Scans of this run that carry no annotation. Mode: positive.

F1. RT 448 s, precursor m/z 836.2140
836.2166=100; 776.5901=8; 652.5995=6; 447.1150=7; 446.1206=3;
445.1191=5; 431.0875=6; 430.0894=3; 429.0904=4; 373.0985=14;
372.1031=7; 371.1007=17; 357.0666=13; 356.0709=9; 355.0708=17;
299.0683=3; 281.0532=4; 223.0637=3

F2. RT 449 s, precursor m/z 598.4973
598.4976=100; 563.4913=12; 521.4669=12; 521.4282=4; 493.4270=34;
381.3078=10; 355.2946=17; 355.2862=32; 353.2873=6; 353.2668=48;
339.2950=6; 327.2541=46; 327.2353=14; 325.2382=33; 264.2671=29;
252.2681=8; 95.0902=5; 67.0544=1

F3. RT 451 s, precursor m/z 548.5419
548.5455=100; 518.5335=9; 284.2913=12; 282.2869=4; 282.2700=3;
264.2690=93; 252.2699=18; 111.1334=2; 95.0824=4

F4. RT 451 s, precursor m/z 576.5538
576.5536=100; 391.3454=2; 377.3231=7; 195.1228=29; 177.1113=3;
151.0944=2; 133.0892=14; 89.0614=6

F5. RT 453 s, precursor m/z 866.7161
866.7079=100; 863.9261=2; 808.6594=10; 790.6510=37; 646.6105=2;
628.6003=16; 612.6015=1; 610.5889=4; 598.5914=1; 264.2682=3;
262.2532=2; 184.0733=4; 59.0637=4

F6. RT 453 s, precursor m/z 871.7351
871.7253=20; 813.6774=100; 790.6476=2; 686.6110=12; 685.6011=1;
628.5925=2; 219.1726=2; 184.0729=16

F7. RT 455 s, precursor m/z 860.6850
860.6836=38; 802.6259=100; 675.6083=2; 184.0728=12

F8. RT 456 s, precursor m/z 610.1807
610.1843=100; 577.1256=4; 575.5029=2; 489.0596=3; 415.0365=5;
400.9857=8; 371.1007=2; 355.0705=69; 326.9660=4; 299.0618=3;
285.0081=4; 281.0510=14; 268.9772=2; 266.9986=10; 221.0838=11;
149.0458=2; 147.0651=2; 73.0483=2

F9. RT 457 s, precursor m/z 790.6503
788.1029=5; 628.5853=3; 610.5917=8; 605.5472=95; 264.2672=6;
262.2532=9; 186.0754=5; 185.0752=6; 184.0728=100

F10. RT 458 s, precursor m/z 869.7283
811.6702=11; 811.6057=6; 810.6122=5; 809.6457=100; 793.6785=2;
793.6490=3; 750.5788=16; 690.6187=5; 684.5954=10; 684.5745=4;
662.6145=6; 661.6120=14; 626.5784=4; 398.3706=3; 207.9958=3;
186.0794=2; 185.0785=3; 184.0742=7

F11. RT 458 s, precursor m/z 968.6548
968.6587=40; 908.6322=5; 780.3912=2; 776.6069=2; 774.6346=100;
687.6298=6; 687.6026=4; 184.0727=11

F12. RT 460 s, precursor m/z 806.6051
806.6009=100; 789.6584=2; 788.5784=1; 665.5759=10; 627.6021=2;
620.5977=3; 609.6024=2; 540.3515=1; 540.3336=2; 512.3015=1;
418.3041=1; 417.3338=26; 390.2732=10; 389.3058=2; 387.2900=1;
386.3423=1; 292.2982=1; 184.0732=1

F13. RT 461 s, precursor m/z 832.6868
829.9773=8; 813.7177=24; 813.6780=42; 813.6495=6; 803.1170=15;
797.6552=6; 795.6660=30; 795.6383=12; 792.5367=10; 774.6247=100;
652.6550=6; 647.5974=73; 630.6216=17; 612.6242=13; 612.5964=32;
264.2664=11; 184.0739=74; 125.0006=13

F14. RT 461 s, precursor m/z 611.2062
575.5045=21; 490.0535=7; 416.0421=11; 415.0362=8; 401.9844=15;
400.9830=11; 356.0709=100; 355.0699=79; 337.2742=14; 313.2740=13;
299.0659=8; 285.0096=8; 282.0503=16; 281.0483=21; 268.0004=13;
266.9983=19; 222.0859=13; 221.0846=24

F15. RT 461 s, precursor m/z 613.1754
613.1763=100; 577.5008=4; 492.0562=3; 417.0304=2; 403.9817=4;
358.0670=16; 357.0688=16; 356.0697=12; 355.0722=6; 314.2793=2;
283.0466=2; 282.0573=2; 281.0498=3; 268.0031=3; 266.9966=4;
222.0876=4; 221.0859=2; 149.0715=2

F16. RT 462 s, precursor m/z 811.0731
792.6646=4; 792.6382=2; 751.5719=6; 648.6274=100; 630.6172=75;
628.6115=2; 627.5862=4; 612.6041=3; 347.3300=1; 284.2939=4;
282.2830=1; 266.2828=2; 264.2645=1

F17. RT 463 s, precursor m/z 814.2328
811.0633=3; 795.6689=6; 184.0736=100; 125.0001=5; 86.0979=2

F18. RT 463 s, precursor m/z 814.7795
812.0709=11; 796.6735=20; 737.6017=1; 613.6090=1; 185.0761=40;
184.9616=2; 184.0736=100; 166.0617=1; 125.0003=7; 86.0981=3

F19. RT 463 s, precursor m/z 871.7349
871.7322=13; 813.6815=100; 184.0732=17

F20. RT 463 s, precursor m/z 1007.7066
1007.7079=18; 813.6832=100; 184.0740=12

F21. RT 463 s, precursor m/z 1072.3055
1072.3018=100; 1037.2665=26; 1021.2409=2; 577.1262=4; 519.1369=6;
503.1062=13; 445.1194=25; 429.0876=25; 415.0354=2; 371.1009=36;
359.0276=2; 355.0696=35; 341.0177=9; 299.0620=2; 297.0820=3;
281.0511=9; 266.9985=2; 221.0838=2

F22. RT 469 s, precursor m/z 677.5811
677.5757=100; 660.5292=16; 600.5148=18; 600.4865=5; 382.3006=3;
381.2955=2; 380.2890=20; 379.2841=21; 264.2380=2; 59.0632=24

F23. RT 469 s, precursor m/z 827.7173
816.6405=2; 809.6673=100; 808.6674=2; 665.6237=3; 647.6157=34;
646.6121=6; 631.6194=4; 629.6047=29; 628.6011=5; 617.6042=5;
265.2722=5; 264.2689=9; 252.2675=1; 184.0733=3

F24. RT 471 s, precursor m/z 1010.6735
1010.6790=37; 816.6577=100; 815.6984=7; 184.0732=11

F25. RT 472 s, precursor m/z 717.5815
717.5887=100; 339.2950=15; 266.2709=13; 59.0620=35

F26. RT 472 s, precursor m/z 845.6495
828.6768=60; 810.7188=6; 810.6688=100; 787.6661=30; 787.6066=10;
660.5985=79; 659.5894=9; 648.6512=5; 648.6129=21; 647.6052=7;
632.6129=6; 630.6089=15; 629.5959=7; 628.5809=5; 618.6083=9;
186.0755=12; 185.0766=20; 184.0726=70

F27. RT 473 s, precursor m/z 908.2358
908.2362=100; 521.1209=2; 519.1367=4; 503.1056=3; 447.1008=1;
445.1186=23; 429.0875=16; 415.0344=1; 371.1012=32; 359.0297=2;
355.0697=29; 341.0177=8; 299.0617=2; 297.0819=3; 285.0079=1;
281.0507=7; 266.9985=2; 223.0632=3

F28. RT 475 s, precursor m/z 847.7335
830.6865=8; 812.6886=3; 792.6696=27; 789.6801=75; 668.6473=7;
666.6516=3; 662.6126=100; 661.6104=6; 630.6153=37; 614.6174=15;
612.6037=29; 600.6234=4; 600.6031=6; 444.3220=4; 282.2784=8;
264.2697=20; 252.2683=6; 184.0720=16

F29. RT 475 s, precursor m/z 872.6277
872.6359=60; 814.6823=11; 812.5502=2; 796.6821=2; 795.6816=1;
687.6263=100; 685.4407=2; 633.6140=1; 608.3831=1; 423.3772=1;
349.3510=1; 185.0773=1; 184.0732=4

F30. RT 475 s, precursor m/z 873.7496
873.7401=21; 815.6966=100; 813.6601=1; 813.5371=2; 797.6846=1;
754.5960=1; 688.6264=36; 687.6249=4; 686.4276=1; 184.0724=15

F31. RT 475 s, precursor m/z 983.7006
983.7031=30; 833.6749=1; 815.6883=2; 789.6809=100; 789.6066=7;
788.6859=2; 788.6145=2; 787.1032=2; 604.6047=1; 184.0729=14

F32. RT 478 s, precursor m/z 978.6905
978.6952=100; 943.7511=1; 784.6969=3; 784.6574=10; 784.6300=3;
766.6540=41; 622.6044=4; 604.5980=13; 604.5671=1; 588.5900=2;
586.6116=1; 586.5869=2; 264.2692=4; 195.0350=25; 184.0749=1;
116.9654=2

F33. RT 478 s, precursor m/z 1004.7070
1004.7045=100; 1001.4742=1; 810.6778=19; 792.6681=44; 648.6245=3;
630.6183=14; 614.6194=1; 612.6046=3; 264.2679=3; 195.0360=25;
116.9682=2

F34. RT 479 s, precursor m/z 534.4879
534.4915=33; 461.4047=76; 457.1418=5; 439.1125=15; 405.3395=100;
397.0400=14; 219.1631=28; 205.1176=5; 167.0716=51; 163.1116=15;
149.0618=79; 107.0515=42

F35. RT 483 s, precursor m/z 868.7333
868.7260=100; 865.9238=1; 810.6792=7; 792.6675=24; 648.6257=1;
630.6161=10; 612.6052=3; 262.2527=2; 184.0737=4; 59.0634=3

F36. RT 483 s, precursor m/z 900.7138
842.6558=100; 792.6678=1; 715.6587=23; 184.0737=8

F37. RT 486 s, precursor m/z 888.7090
888.7088=21; 830.6602=100; 786.6932=2; 689.6339=2; 624.6234=1;
184.0721=10

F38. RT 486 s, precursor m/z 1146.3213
1146.3219=100; 1111.2871=37; 1095.2562=4; 577.1250=4; 519.1385=7;
503.1070=15; 445.1199=31; 429.0885=32; 415.0352=3; 371.1013=38;
359.0293=3; 355.0699=32; 341.0182=9; 299.0607=3; 297.0826=3;
281.0515=9; 266.9992=3; 221.0840=3

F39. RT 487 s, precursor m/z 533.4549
533.4556=100; 516.3611=8; 472.9790=3; 263.1708=4; 179.1068=26;
141.0564=4; 59.0626=2; 57.0745=11

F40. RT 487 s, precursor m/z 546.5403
529.3695=9; 347.3252=5; 151.0964=100; 133.0921=6; 133.0766=2;
89.0607=20; 71.0864=1

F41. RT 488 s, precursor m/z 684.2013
684.1987=100; 489.0520=3; 475.0026=2; 429.0878=66; 400.9838=7;
359.0283=9; 355.0694=32; 341.0176=39; 324.9870=2; 295.1029=4;
281.0508=8; 266.9988=5; 225.0423=3; 221.0845=14; 207.0320=5;
149.0445=2; 147.0661=3; 73.0486=2

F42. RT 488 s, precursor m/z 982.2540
982.2516=100; 659.5875=2; 624.6364=3; 595.1591=1; 519.1351=2;
503.1172=1; 503.0979=1; 445.1223=16; 429.0860=14; 415.0412=1;
371.1023=19; 355.0722=20; 341.0199=5; 297.0786=4; 281.0529=5;
267.0014=2; 223.0647=1; 195.0331=2

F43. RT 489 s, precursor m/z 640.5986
623.5533=7; 622.6198=1; 605.5377=100; 604.5334=5; 343.3095=8;
342.3106=15; 341.2992=19; 340.2948=16; 339.2850=17; 338.2764=12;
337.2740=6; 149.1335=1

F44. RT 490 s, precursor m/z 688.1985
688.1964=100; 433.0840=11; 432.0885=8; 431.0860=13; 430.0878=3;
429.0905=2; 359.0640=3; 358.0673=3; 357.0676=6; 356.0709=2;
355.0692=2; 345.0143=4; 344.0159=4; 343.0164=10; 342.0183=3;
341.0172=2; 223.0825=2; 221.0843=2

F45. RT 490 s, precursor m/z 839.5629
839.5637=3; 837.6835=12; 836.0037=2; 815.6818=2; 780.6085=100;
779.6023=49; 778.6142=17; 676.6627=3; 658.6442=4; 656.6224=38;
655.6155=49; 645.5159=3; 632.6247=3; 615.6071=3; 195.0335=12;
184.0719=5

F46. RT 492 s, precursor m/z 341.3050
341.3051=100; 285.2786=4; 265.0605=3; 251.0453=4; 229.0461=5;
227.0821=1; 165.0814=1; 165.0669=1; 152.0678=3; 95.0872=2;
73.0505=5; 71.0910=2; 57.0367=1

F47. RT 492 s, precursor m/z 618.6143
618.6213=100; 600.6009=20; 282.2770=13; 264.2682=41

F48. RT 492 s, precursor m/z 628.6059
628.5993=100; 610.5988=16; 610.5752=9; 593.5334=9; 395.3150=1;
355.0677=6; 280.2746=2; 264.2684=10; 262.2549=38; 250.2498=10

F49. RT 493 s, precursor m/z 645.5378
645.5377=100; 627.5390=3; 361.2763=2; 341.3114=17; 287.2533=3;
287.2328=9; 269.2450=1; 269.2272=2; 269.2205=4; 264.2650=1;
203.1785=1; 175.1454=2; 149.0925=1

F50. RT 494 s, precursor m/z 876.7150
818.6594=100; 817.7149=3; 817.6315=2; 691.6477=56; 690.6473=16;
689.6359=8; 185.0776=1; 184.0725=13

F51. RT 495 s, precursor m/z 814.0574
811.0800=2; 795.6888=4; 651.6454=100; 650.6437=16; 649.6338=3;
635.6464=8; 633.6345=84; 632.6277=21; 631.6246=9; 630.6339=2;
619.6206=3; 369.3904=2; 282.2791=3; 266.2762=5; 265.2708=12;
264.2685=8; 252.2723=3; 184.0733=11

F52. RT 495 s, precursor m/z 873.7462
870.6964=4; 856.7124=6; 838.7018=12; 815.6978=100; 688.6302=14;
658.6409=3; 186.0773=10; 185.0754=16; 184.0729=66

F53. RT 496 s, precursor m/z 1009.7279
1009.7285=21; 949.6729=1; 949.6364=2; 870.7078=3; 870.6713=3;
815.6947=100; 797.6870=1; 531.3442=1; 184.0725=10

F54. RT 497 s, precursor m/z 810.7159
808.0776=3; 792.6702=3; 648.6262=35; 632.6323=18; 630.6165=100;
618.6167=16; 421.3644=2; 384.3843=5; 366.3702=2; 282.2788=3;
264.2688=39; 252.2681=6

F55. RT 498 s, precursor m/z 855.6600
844.6768=87; 837.6923=100; 836.6888=6; 807.5915=6; 807.5578=4;
693.6559=8; 683.6006=8; 675.6463=38; 674.6718=3; 674.6284=5;
661.6052=6; 657.6369=24; 656.6271=6; 645.6329=7; 504.3472=3;
265.2717=4; 264.2696=3; 184.0735=10

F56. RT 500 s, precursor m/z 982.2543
982.2565=100; 595.1401=1; 521.1174=1; 519.1367=3; 503.1076=2;
445.1197=17; 429.0883=12; 415.0358=1; 371.1025=24; 359.0302=1;
355.0709=22; 341.0182=6; 299.0637=2; 297.0831=2; 285.0101=1;
281.0527=5; 267.0011=2; 223.0639=1

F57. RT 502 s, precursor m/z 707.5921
707.5856=100; 690.5469=4; 690.4913=8; 602.5058=10; 409.3243=3;
408.3120=7; 357.0851=4; 59.0626=13

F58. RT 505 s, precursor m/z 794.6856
794.6813=100; 792.1295=1; 632.6305=6; 616.6340=3; 614.6208=11;
602.6156=1; 368.3887=1; 282.2792=1; 264.2686=15; 252.2674=1

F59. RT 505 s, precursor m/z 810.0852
792.6608=9; 750.5353=12; 669.6252=12; 661.6107=100; 566.4997=3;
548.4810=5; 536.4652=8; 520.4395=8; 520.4298=8; 519.4416=11;
493.4346=7; 308.2945=2; 265.2621=2

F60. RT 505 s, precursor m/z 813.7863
795.6846=100; 794.6820=3; 793.1185=2; 651.6464=10; 650.6411=2;
633.6348=62; 632.6325=14; 617.6407=4; 615.6252=21; 614.6220=4;
603.6252=4; 368.3880=1; 283.2827=2; 282.2795=3; 265.2724=12;
264.2687=15; 253.2721=1; 252.2688=2

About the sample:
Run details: method: positive ion mode; run type: pooled QC
Project: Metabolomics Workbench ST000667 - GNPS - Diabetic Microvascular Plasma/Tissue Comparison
